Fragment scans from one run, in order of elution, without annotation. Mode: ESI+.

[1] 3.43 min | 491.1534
119.0495 4
155.1186 4
205.0471 100
206.0497 10
229.2000 5
251.0659 5
265.0837 15
266.0765 17
267.0797 7
491.1534 21

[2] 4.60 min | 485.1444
140.0677 15
255.0651 100
256.0673 22
283.0613 12
389.1486 5

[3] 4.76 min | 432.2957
118.0851 4
124.0386 8
128.0706 27
129.0713 5
146.0802 100
147.0842 5
156.0789 4
167.0715 14
173.0575 6
191.0661 3
205.0837 8
217.0845 10
219.1011 5
228.1650 5
244.0948 8
246.1706 6
247.0889 5
271.0789 4
300.1824 4
318.1904 15
432.2985 15

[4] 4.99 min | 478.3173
167.0714 5
177.0566 4
184.0699 4
191.1069 3
221.1133 5
273.1042 3
279.1197 6
279.1511 3
281.1377 5
460.3040 13
461.3099 3
476.2957 8
478.3177 100

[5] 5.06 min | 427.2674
118.0870 18
241.0723 4
425.2506 100
427.2662 87

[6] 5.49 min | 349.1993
95.0866 6
109.1023 12
155.1068 7
157.1232 5
173.1166 6
221.1128 5
229.0727 5
247.0895 6
251.1233 11
269.1071 9
285.0761 6
285.1025 6
347.1855 5
349.1992 100

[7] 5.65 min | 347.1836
109.1025 10
113.0590 18
120.0936 4
125.0985 5
147.1161 4
155.1058 9
156.1141 11
247.0862 6
261.1450 23
313.1274 4
347.1832 100

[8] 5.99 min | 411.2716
149.1348 4
409.2573 35
411.2717 100

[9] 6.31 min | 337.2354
107.0885 2
152.1074 12
162.0941 2
180.0987 2
241.1133 3
259.1226 2
260.1281 4
335.2188 11
337.2362 100

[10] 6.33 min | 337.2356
152.1064 5
180.1032 6
335.2210 13
337.2352 100

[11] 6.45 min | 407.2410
137.1324 4
235.1282 6
335.2151 7
405.2231 5
407.2414 100

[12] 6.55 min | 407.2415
333.1693 4
335.2227 4
405.2228 13
407.2426 100

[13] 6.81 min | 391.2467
278.1779 2
333.1996 3
349.1671 4
391.2471 100

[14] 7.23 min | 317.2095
317.2095 100

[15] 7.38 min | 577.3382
184.0698 4
277.2130 8
317.2052 9
321.2452 4
333.2050 7
574.3370 7
575.3193 9
577.3384 100

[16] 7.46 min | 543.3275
541.3671 7
543.3325 100

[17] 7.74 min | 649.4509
99.0811 2
184.0749 3
317.2133 3
333.2007 4
335.2188 34
336.2232 7
337.2301 5
351.2152 7
646.4409 12
647.4483 100
649.4523 80

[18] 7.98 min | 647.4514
175.1493 3
184.0726 19
195.0970 11
231.0928 6
301.2150 5
302.2186 3
317.2081 7
321.2402 5
333.2091 13
333.2450 17
334.2034 4
334.2477 18
335.2204 24
337.2099 8
349.2027 8
351.2190 8
353.2025 7
353.2318 13
355.2169 20
356.2193 3
373.2299 11
374.2354 4
644.4269 9
645.4332 100
647.4532 78

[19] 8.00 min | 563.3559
267.1180 4
319.2233 11
375.2580 6
561.3457 16
561.3955 5
563.3566 100

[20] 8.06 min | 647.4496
86.0959 2
184.0336 2
184.0741 100
185.0780 5
195.0961 2
247.1289 3
287.1665 2
317.2108 4
319.2235 3
333.2036 15
333.2419 11
334.2097 4
334.2459 10
335.2185 30
336.2235 7
337.2032 3
351.2165 5
353.2296 7
355.2156 3
373.2314 3
445.2617 4
644.4326 6
645.4302 63
647.4504 44

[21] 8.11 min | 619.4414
119.0841 2
125.9926 2
245.9391 2
287.9475 1
288.9334 2
289.9422 4
290.9285 2
291.9505 1
309.9539 2
311.9497 2
329.9521 3
331.9536 4
333.9506 2
349.9664 1
351.9639 6
353.9548 3
354.9435 1
373.9639 2
393.9717 10
411.9867 1
413.9781 9
414.9649 2
415.9717 9
416.9563 1
455.9881 14
457.9839 4
475.9966 14
477.9889 23
478.9787 1
540.0070 65
541.0079 8
558.0179 21
559.0251 2
602.0280 2
617.3685 3
619.4426 100

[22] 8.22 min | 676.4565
184.0739 100
185.0781 5
195.0982 15
333.2025 3
673.4473 5
674.4335 4
676.4501 13

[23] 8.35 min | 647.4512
96.0910 5
175.1108 14
184.0702 5
195.0992 13
196.1067 5
209.1199 7
234.1228 9
247.1301 100
248.1340 24
251.1248 36
252.1324 5
261.1469 7
277.1314 5
281.1342 17
317.2136 9
318.2132 6
319.2225 12
333.2075 14
334.2091 5
335.2243 10
349.1997 6
351.2145 28
353.2331 9
461.3277 5
475.3438 6
491.3477 6
547.3644 11
548.3704 11
644.4198 8
645.4337 47
647.4521 44

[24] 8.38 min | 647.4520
175.1131 6
184.0751 4
195.1018 13
205.1233 4
207.1132 5
209.1165 8
219.1372 8
221.1173 5
223.0931 4
234.1211 6
247.1310 100
248.1319 11
251.1262 16
281.1366 29
282.1422 7
317.2067 12
318.2153 5
319.2263 9
320.2303 4
333.2061 9
334.2072 4
335.2167 7
351.2131 12
352.2237 4
353.2272 5
354.2315 4
419.3011 4
491.3334 8
529.3544 4
547.3634 6
644.4266 9
645.4388 27
647.4523 31

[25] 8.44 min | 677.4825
184.0739 32
335.2239 4
381.1902 5
675.4331 7
677.4811 100

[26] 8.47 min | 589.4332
277.2211 3
279.2286 1
411.3644 16
412.3705 4
587.5552 2
589.4295 100

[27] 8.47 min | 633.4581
318.2124 4
335.2193 10
336.2284 5
353.2299 7
613.4511 5
630.4387 14
631.4512 21
633.4589 100

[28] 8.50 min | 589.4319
179.1463 3
225.1598 3
277.2211 4
411.3643 68
412.3665 23
587.5568 5
589.4295 100

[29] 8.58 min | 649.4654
177.1316 5
181.0840 5
195.1000 60
196.1021 6
197.1092 5
207.1005 11
209.1113 8
221.1153 100
222.1199 13
234.1253 8
235.1330 9
247.1304 45
248.1346 22
249.1090 7
249.1442 7
250.1181 12
251.1251 72
252.1294 14
281.1373 75
282.1364 10
307.2711 8
318.2181 5
319.2277 20
320.2320 6
321.2390 15
333.2050 6
335.2194 11
351.2183 28
352.2191 9
353.2336 6
546.3555 8
629.4385 6
646.4396 15
647.3370 6
647.4498 53
649.4599 29

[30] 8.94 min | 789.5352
124.9997 2
184.0740 100
185.0773 8
186.0767 1
309.2836 1
729.4888 1
786.6053 7
787.5469 1
787.6050 5
789.5368 26

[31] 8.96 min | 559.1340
223.0637 12
224.0690 8
225.0451 8
226.0436 8
227.0406 7
285.0132 3
286.0099 5
287.0094 14
299.0633 9
300.0667 7
301.0585 13
355.0739 6
356.0719 3
357.0694 16
358.0736 5
373.0940 3
559.1320 100

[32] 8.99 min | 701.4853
184.0741 38
699.4474 7
701.4827 100

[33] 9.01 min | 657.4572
657.4601 100

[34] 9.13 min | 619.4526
125.9947 3
204.9759 2
248.9798 3
267.9409 3
287.9508 3
289.9470 5
291.9397 3
309.9481 2
329.9626 3
331.9551 13
333.9511 3
349.9670 3
351.9597 8
352.9438 3
353.9541 5
371.9706 5
373.9661 3
391.9779 2
393.9716 19
395.9755 4
413.9798 13
414.9719 4
415.9712 12
416.9728 2
455.9850 20
457.9933 4
475.9943 20
477.9918 34
496.0068 4
540.0063 100
541.0095 12
558.0189 38
559.0240 4
602.0207 3
617.4166 3
617.4633 2

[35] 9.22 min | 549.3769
547.3630 11
549.3777 100

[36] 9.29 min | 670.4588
175.1412 3
389.2494 3
505.3358 3
667.4546 7
668.4637 2
670.4584 100

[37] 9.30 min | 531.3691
195.0975 10
529.4162 5
531.3675 100

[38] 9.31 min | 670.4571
175.1381 3
389.2517 5
447.2908 3
622.0400 3
667.4460 6
668.4503 4
670.4573 100

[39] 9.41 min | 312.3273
88.0762 14
312.3271 100

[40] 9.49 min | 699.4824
125.0007 3
175.1340 4
184.0736 55
263.2394 2
311.2922 3
389.2473 4
447.2937 6
505.3328 3
563.3774 2
599.5076 17
600.5079 5
601.5098 3
603.5394 4
621.4211 4
697.4163 2
699.4796 100

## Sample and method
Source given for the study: food metagenome
MS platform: maXis
This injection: extract: ethanol; method: C18 RP-UHPLC, positive mode LC-MS/MS, Bruker maXis Impact
Title: GFOP - Food - Plate22 grain complex
Tags: Global FoodOmics, GFOP, grain, complex, metabolome, microbiome
MassIVE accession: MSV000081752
